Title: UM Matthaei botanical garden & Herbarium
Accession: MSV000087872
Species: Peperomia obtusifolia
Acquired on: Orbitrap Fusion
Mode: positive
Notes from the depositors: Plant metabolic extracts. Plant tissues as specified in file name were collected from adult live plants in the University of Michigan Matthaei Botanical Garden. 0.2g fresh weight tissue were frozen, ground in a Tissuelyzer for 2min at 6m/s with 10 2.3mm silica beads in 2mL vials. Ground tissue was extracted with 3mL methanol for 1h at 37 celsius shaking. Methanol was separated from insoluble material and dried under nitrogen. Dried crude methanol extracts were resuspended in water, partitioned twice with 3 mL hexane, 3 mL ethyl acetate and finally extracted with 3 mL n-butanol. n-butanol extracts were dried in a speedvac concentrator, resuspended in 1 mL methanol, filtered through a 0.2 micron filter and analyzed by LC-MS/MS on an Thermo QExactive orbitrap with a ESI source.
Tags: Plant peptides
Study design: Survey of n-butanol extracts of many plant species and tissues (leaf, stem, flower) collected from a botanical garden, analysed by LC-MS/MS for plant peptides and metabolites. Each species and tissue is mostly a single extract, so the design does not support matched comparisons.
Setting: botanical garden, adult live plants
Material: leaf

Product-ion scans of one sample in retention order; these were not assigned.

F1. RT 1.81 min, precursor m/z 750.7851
[106.9511, 79]
[122.9246, 745]
[174.9381, 83]
[190.9116, 223]
[242.9254, 451]
[258.8993, 999]
[274.8723, 247]
[326.8860, 69]
[378.9017, 70]
[394.8742, 91]

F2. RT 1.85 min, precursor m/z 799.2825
[87.0556, 152]
[127.0388, 42]
[133.0607, 999]
[145.0491, 69]
[163.0602, 120]
[325.1143, 41]
[337.1826, 40]

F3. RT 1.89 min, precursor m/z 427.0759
[170.9965, 123]
[189.0074, 116]
[201.0075, 122]
[219.0177, 109]
[243.0168, 166]
[261.0279, 999]
[265.0233, 166]
[279.0384, 532]
[291.0384, 158]
[321.0497, 273]

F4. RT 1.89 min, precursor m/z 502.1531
[82.8696, 72]
[84.0048, 74]
[116.0473, 104]
[160.0369, 999]
[210.8678, 75]
[232.0859, 80]
[232.2889, 82]
[337.1400, 115]
[337.1756, 134]
[423.3895, 82]

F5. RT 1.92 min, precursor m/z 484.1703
[237.0293, 149]
[263.0454, 187]
[275.0444, 113]
[281.0547, 108]
[293.0540, 80]
[319.0705, 223]
[337.0806, 994]
[337.1557, 74]
[355.0908, 999]
[355.1342, 58]

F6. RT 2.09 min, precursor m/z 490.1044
[328.0489, 182]
[328.0806, 56]
[337.1469, 44]
[346.0594, 999]
[364.0695, 262]

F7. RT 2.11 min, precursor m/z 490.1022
[328.0475, 198]
[346.0594, 999]
[364.0699, 223]

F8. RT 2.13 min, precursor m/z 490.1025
[328.0475, 206]
[346.0595, 999]
[364.0693, 268]
[490.1054, 143]

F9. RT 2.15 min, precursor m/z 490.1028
[328.0481, 256]
[346.0597, 999]
[364.0692, 236]

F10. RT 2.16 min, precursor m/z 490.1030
[328.0471, 175]
[337.0927, 85]
[337.1289, 75]
[337.2035, 52]
[346.0598, 999]
[364.0707, 284]
[388.1104, 46]

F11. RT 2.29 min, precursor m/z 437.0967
[98.9758, 100]
[158.9964, 967]
[177.0070, 873]
[219.0175, 999]
[232.9961, 148]
[251.0065, 76]
[303.0750, 593]
[321.0852, 713]
[419.0844, 98]
[437.0971, 521]

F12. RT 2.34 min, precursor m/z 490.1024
[328.0480, 174]
[337.1287, 58]
[346.0595, 999]
[364.0707, 203]
[490.1089, 102]

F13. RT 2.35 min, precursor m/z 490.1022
[328.0493, 213]
[346.0594, 999]
[364.0692, 208]
[490.0984, 129]

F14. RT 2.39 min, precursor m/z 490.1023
[328.0501, 207]
[346.0594, 999]
[364.0699, 246]
[388.1066, 48]
[490.0997, 128]

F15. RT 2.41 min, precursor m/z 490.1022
[328.0482, 203]
[346.0595, 999]
[364.0686, 227]
[388.1080, 41]
[490.1030, 111]

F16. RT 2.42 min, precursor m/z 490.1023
[328.0473, 202]
[337.0816, 55]
[337.1161, 51]
[346.0595, 999]
[364.0700, 253]
[490.1083, 89]

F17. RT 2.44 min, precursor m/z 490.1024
[328.0485, 234]
[337.1095, 57]
[346.0597, 999]
[364.0700, 238]

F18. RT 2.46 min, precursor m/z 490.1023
[328.0482, 225]
[346.0598, 999]
[364.0700, 245]
[490.1012, 107]

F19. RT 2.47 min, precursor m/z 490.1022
[328.0491, 238]
[337.0999, 41]
[346.0594, 999]
[364.0699, 231]
[490.1000, 90]

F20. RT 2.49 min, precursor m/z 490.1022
[328.0485, 209]
[346.0595, 999]
[364.0686, 203]
[490.1018, 85]

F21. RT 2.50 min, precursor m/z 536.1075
[313.7627, 48]
[328.0492, 129]
[337.0730, 84]
[337.1078, 68]
[346.0594, 999]
[364.0699, 238]
[490.0999, 331]
[518.1211, 57]

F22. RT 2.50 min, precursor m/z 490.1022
[328.0493, 228]
[346.0595, 999]
[364.0699, 266]
[490.1011, 124]

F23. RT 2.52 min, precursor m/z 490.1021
[328.0488, 213]
[346.0594, 999]
[364.0708, 234]
[490.1052, 115]

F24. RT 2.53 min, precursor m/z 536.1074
[299.0614, 49]
[328.0509, 176]
[337.0721, 82]
[337.1079, 76]
[346.0596, 999]
[364.0711, 131]
[426.5117, 51]
[490.1018, 290]

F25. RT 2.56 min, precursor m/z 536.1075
[328.0502, 196]
[337.0681, 75]
[337.1031, 63]
[346.0595, 999]
[364.0689, 214]
[490.1018, 322]

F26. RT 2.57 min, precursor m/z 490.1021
[328.0492, 181]
[346.0594, 999]
[364.0706, 222]
[490.1039, 114]

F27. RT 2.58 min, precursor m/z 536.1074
[95.9050, 45]
[328.0508, 132]
[337.0797, 93]
[337.1329, 44]
[346.0598, 999]
[346.1000, 84]
[364.0706, 222]
[427.4383, 55]
[490.1018, 336]

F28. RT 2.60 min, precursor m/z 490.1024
[328.0490, 226]
[346.0594, 999]
[364.0702, 231]
[490.1031, 124]

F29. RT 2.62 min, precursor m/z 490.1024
[328.0486, 195]
[346.0595, 999]
[364.0701, 245]
[490.1020, 105]

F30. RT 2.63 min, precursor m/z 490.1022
[328.0490, 190]
[346.0595, 999]
[364.0703, 223]
[490.1007, 90]
